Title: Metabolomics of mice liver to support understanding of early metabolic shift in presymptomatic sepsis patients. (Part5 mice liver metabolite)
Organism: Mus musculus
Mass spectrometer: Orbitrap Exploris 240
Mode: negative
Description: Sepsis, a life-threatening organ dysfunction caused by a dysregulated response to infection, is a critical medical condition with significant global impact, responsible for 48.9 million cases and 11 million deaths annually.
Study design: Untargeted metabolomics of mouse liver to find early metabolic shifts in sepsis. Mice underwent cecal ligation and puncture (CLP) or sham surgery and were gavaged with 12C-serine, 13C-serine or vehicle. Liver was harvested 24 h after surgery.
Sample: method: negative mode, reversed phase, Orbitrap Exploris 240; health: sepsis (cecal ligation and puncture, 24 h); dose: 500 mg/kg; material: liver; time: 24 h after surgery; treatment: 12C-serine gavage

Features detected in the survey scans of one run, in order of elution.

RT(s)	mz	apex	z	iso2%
529	745.227	4.3e4	-	-
529	340.203	4.0e4	-	-
529	147.942	3.8e4	-	-
529	647.206	1.3e5	-	-
529	188.942	1.3e5	-	-
529	761.198	1.1e5	-	-
529	793.136	1.0e5	1	-
529	677.239	1.0e5	-	-
529	217.953	9.7e4	-	-
529	611.155	8.4e4	-	-
529	683.256	8.0e4	-	-
529	572.147	7.8e4	-	-
529	313.165	7.2e4	-	-
529	442.166	7.2e4	-	-
529	396.146	7.1e4	-	-
529	561.175	6.7e4	-	-
529	101.981	5.9e4	-	-
529	186.114	5.6e4	-	-
529	274.859	5.5e4	-	-
529	695.137	5.0e4	-	-
529	186.934	4.4e4	-	-
529	126.905	4.3e4	-	-
529	839.138	4.0e4	-	-
529	679.142	3.9e4	-	-
529	430.863	2.9e4	-	-
530	455.188	1.2e5	-	-
530	393.250	1.0e5	-	-
530	290.890	4.0e4	-	-
531	436.133	1.6e5	-	-
531	446.162	1.4e5	1	-
531	394.152	1.3e5	-	-
531	472.109	7.5e4	-	-
531	262.858	3.7e4	-	-
531	166.994	3.6e4	-	-
531	377.162	1.2e5	-	-
531	669.750	3.8e4	-	-
531	384.874	3.6e4	-	-
532	250.884	4.2e4	-	-
532	573.789	3.6e4	-	-
532	104.929	3.4e4	-	-
532	266.896	3.3e4	-	-
533	308.864	5.5e4	-	-
533	598.855	3.8e4	-	-
533	481.793	3.4e4	-	-
533	162.933	3.1e4	-	-
533	524.775	3.1e4	-	-
533	342.854	3.0e4	-	-
533	102.933	6.4e4	-	-
534	678.797	2.9e4	-	-
535	462.879	6.6e4	-	-
535	604.792	3.9e4	-	-
535	251.938	3.8e4	-	-
535	654.805	3.6e4	-	-
535	233.890	3.2e4	-	-
535	327.906	3.1e4	-	-
535	426.829	4.0e4	-	-
536	544.997	9.2e4	-	-
536	530.025	7.7e4	-	-
536	624.756	5.0e4	-	-
536	193.857	4.7e4	-	-
536	157.863	3.3e4	-	-
536	211.911	2.8e4	-	-
537	99.926	1.7e5	-	-
537	130.936	1.5e5	-	-
537	98.939	1.3e5	-	-
537	134.895	1.1e5	-	-
537	200.859	1.1e5	-	-
537	396.146	1.1e5	-	-
537	183.856	1.0e5	-	-
537	338.874	1.0e5	-	-
537	147.947	8.5e4	-	-
537	241.914	7.7e4	-	-
537	593.074	6.6e4	-	-
537	127.942	5.4e4	-	-
537	132.923	5.1e4	-	-
537	237.873	4.8e4	-	-
537	158.939	4.5e4	-	-
537	124.891	4.5e4	-	-
537	507.876	4.3e4	-	-
537	165.844	4.1e4	-	-
537	187.873	3.8e4	-	-
537	292.883	3.3e4	-	-
537	230.905	2.9e4	-	-
537	237.959	2.8e4	-	-
537	223.901	1.2e5	-	-
537	525.087	8.3e4	-	-
537	515.131	5.1e4	-	-
537	673.742	4.7e4	-	-
537	204.018	4.5e4	-	-
537	657.750	4.0e4	-	-
537	171.886	3.8e4	-	-
537	611.718	3.6e4	-	-
537	188.888	3.6e4	-	-
537	671.017	3.6e4	-	-
537	217.872	3.3e4	-	-
537	214.880	3.3e4	-	-
537	146.884	3.3e4	-	-
537	517.779	3.0e4	-	-
538	457.099	1.2e5	-	-
538	447.144	9.9e4	-	-
